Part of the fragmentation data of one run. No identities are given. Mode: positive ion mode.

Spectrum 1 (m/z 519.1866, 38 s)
strong (>30%): 337.1088
medium (5-30%): 191.0406 207.0143 222.9887 223.0668 276.0929 319.0981 320.0818
weak (<5%): 208.9728 209.0394 251.0315 278.0728 319.1364 391.1070

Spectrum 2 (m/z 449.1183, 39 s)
strong (>30%): 221.0336 239.0442 267.0394 351.1253 403.1129
medium (5-30%): 98.9755 158.9968 161.0122 179.0230 192.9987 207.0148 222.9884 303.0326 333.1144
weak (<5%): 72.0811 86.0969 116.9861 143.0020 173.0125 177.0076 191.0233 197.0338 208.9732 257.0544 280.0885 285.0493 334.0994 359.0912

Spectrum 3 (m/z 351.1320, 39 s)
strong (>30%): 151.0481 152.0321 169.0587 205.0690
medium (5-30%): 187.0568 211.0568 223.0672 225.0725 280.0883 333.1150 334.0991
weak (<5%): 84.0810 86.0967 120.0809 129.1027 141.0509 143.0671 157.0348 229.0674 288.0936

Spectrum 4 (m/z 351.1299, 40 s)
strong (>30%): 151.0480 169.0586 205.0689 351.1254
medium (5-30%): 152.0321 187.0568 211.0567 223.0671 225.0725 280.0881 333.1148 334.0992
weak (<5%): 70.0655 72.0811 84.0810 86.0967 120.0809 129.1024 133.0607 141.0510 143.0671 147.0762 157.0348 194.0717 229.0673 315.1036

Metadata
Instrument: Q Exactive
Study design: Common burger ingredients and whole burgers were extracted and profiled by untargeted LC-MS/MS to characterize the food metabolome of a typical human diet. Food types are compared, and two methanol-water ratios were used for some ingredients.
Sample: extract: methanol-water 1:1; method: reverse phase C18, positive ESI, Q Exactive; material: Lettuce
Dataset: Burger ingredients common human diet
